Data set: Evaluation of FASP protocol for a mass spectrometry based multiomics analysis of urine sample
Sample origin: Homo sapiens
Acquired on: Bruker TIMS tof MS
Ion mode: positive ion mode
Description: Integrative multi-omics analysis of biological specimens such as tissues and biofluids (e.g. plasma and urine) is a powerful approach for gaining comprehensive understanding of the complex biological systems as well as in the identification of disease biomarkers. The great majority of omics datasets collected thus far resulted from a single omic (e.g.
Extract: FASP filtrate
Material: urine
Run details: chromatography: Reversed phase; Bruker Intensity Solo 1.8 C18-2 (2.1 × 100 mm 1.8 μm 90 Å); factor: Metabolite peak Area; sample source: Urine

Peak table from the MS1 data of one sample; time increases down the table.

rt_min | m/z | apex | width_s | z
1.20 | 271.976 | 4.9e3 | 6 | -
1.20 | 291.125 | 2.8e3 | 9 | -
1.24 | 316.205 | 2.5e3 | 5 | -
1.25 | 357.245 | 1.8e3 | 9 | -
1.26 | 251.108 | 8.7e3 | 7 | -
1.26 | 225.129 | 5.8e3 | 7 | -
1.26 | 241.103 | 3.6e3 | 6 | -
1.26 | 273.090 | 2.2e3 | 8 | -
1.26 | 289.063 | 2.1e3 | 6 | -
1.26 | 94.064 | 1.9e3 | 13 | -
1.26 | 272.073 | 1.8e3 | 14 | -
1.27 | 158.127 | 2.3e3 | 7 | -
1.28 | 247.137 | 4.5e3 | 10 | 1
1.28 | 259.137 | 2.7e3 | 13 | -
1.28 | 46.065 | 1.9e3 | 7 | -
1.29 | 172.106 | 2.2e3 | 8 | -
1.29 | 116.069 | 2.1e3 | 6 | -
1.29 | 215.050 | 3.1e3 | 12 | -
1.29 | 302.131 | 2.8e3 | 11 | 1
1.30 | 244.076 | 4.6e3 | 14 | -
1.30 | 406.126 | 1.7e3 | 13 | 1
1.31 | 264.115 | 4.7e3 | 11 | 1
1.31 | 257.071 | 4.1e3 | 13 | -
1.31 | 366.104 | 2.9e3 | 11 | -
1.31 | 293.059 | 1.8e3 | 9 | -
1.32 | 417.192 | 5.5e3 | 8 | 1
1.32 | 351.064 | 4.0e3 | 11 | -
1.32 | 219.167 | 3.8e3 | 8 | -
1.33 | 189.121 | 5.0e3 | 8 | -
1.33 | 268.086 | 1.9e3 | 11 | -
1.34 | 335.090 | 9.0e3 | 12 | 1
1.34 | 381.074 | 8.0e3 | 10 | 1
1.34 | 332.091 | 5.4e3 | 19 | 1
1.34 | 171.074 | 4.3e3 | 11 | -
1.34 | 198.085 | 4.1e3 | 8 | -
1.34 | 261.105 | 2.9e3 | 10 | -
1.34 | 283.086 | 2.6e3 | 11 | -
1.34 | 273.045 | 2.0e3 | 8 | -
1.35 | 61.039 | 8.2e3 | 27 | -
1.35 | 314.081 | 7.4e3 | 18 | -
1.35 | 277.086 | 4.4e3 | 16 | -
1.35 | 285.065 | 2.3e3 | 8 | -
1.35 | 348.065 | 2.1e3 | 18 | -
1.35 | 158.910 | 2.0e3 | 15 | -
1.36 | 295.098 | 3.2e3 | 14 | -
1.36 | 379.079 | 2.9e3 | 19 | 1
1.37 | 187.055 | 3.4e3 | 8 | -
1.38 | 205.079 | 2.7e3 | 15 | -
1.38 | 227.061 | 2.3e3 | 11 | -
1.38 | 377.107 | 1.8e3 | 15 | -
1.39 | 243.094 | 7.1e3 | 12 | -
1.39 | 246.105 | 7.1e3 | 11 | -
1.39 | 263.084 | 5.4e3 | 14 | -
1.39 | 589.140 | 3.9e3 | 15 | -
1.39 | 330.054 | 3.3e3 | 11 | -
1.39 | 409.079 | 2.0e3 | 14 | -
1.39 | 330.132 | 1.9e3 | 9 | -
1.39 | 260.016 | 1.7e3 | 14 | -
1.40 | 453.119 | 6.4e3 | 12 | 1
1.40 | 251.097 | 6.2e3 | 11 | -
1.40 | 163.058 | 2.9e3 | 18 | -
1.40 | 310.109 | 2.5e3 | 14 | -
1.40 | 360.145 | 2.1e3 | 14 | 1
1.40 | 145.047 | 2.0e3 | 6 | -
1.41 | 656.192 | 2.4e3 | 20 | -
1.41 | 174.110 | 2.0e3 | 7 | -
1.42 | 267.071 | 2.2e3 | 9 | -
1.42 | 420.105 | 1.7e3 | 19 | -
1.44 | 247.089 | 3.6e3 | 16 | 1
1.44 | 222.094 | 1.9e3 | 17 | -
1.44 | 342.086 | 1.9e3 | 10 | -
1.45 | 197.050 | 4.3e3 | 11 | -
1.45 | 349.063 | 3.8e3 | 11 | -
1.45 | 284.082 | 3.2e3 | 11 | 1
1.45 | 204.084 | 2.4e3 | 22 | -
1.45 | 384.145 | 2.2e3 | 17 | -
1.46 | 176.101 | 5.3e3 | 9 | -
1.46 | 201.157 | 2.3e3 | 7 | -
1.47 | 286.088 | 6.5e3 | 12 | 1
1.47 | 132.064 | 5.0e3 | 12 | -
1.47 | 249.105 | 3.8e3 | 17 | -
1.47 | 238.035 | 3.4e3 | 17 | -
1.47 | 697.218 | 4.1e3 | 17 | 1
1.47 | 110.058 | 2.2e3 | 11 | -
1.47 | 224.986 | 2.1e3 | 11 | -
1.47 | 236.995 | 1.9e3 | 10 | -
1.48 | 174.085 | 2.3e3 | 12 | -
1.48 | 527.151 | 2.2e3 | 15 | -
1.49 | 215.013 | 8.2e3 | 14 | 1
1.49 | 292.099 | 5.1e3 | 25 | -
1.49 | 454.150 | 2.1e3 | 25 | -
1.50 | 258.141 | 4.0e3 | 9 | -
1.51 | 675.236 | 5.7e3 | 21 | 1
1.51 | 263.993 | 3.1e3 | 14 | -
1.51 | 380.114 | 2.2e3 | 22 | -
1.52 | 166.095 | 5.2e3 | 9 | 1
1.52 | 267.105 | 2.8e3 | 9 | -
1.52 | 219.081 | 2.7e3 | 11 | -
1.52 | 83.059 | 1.9e3 | 7 | -
1.53 | 262.100 | 3.3e3 | 14 | -
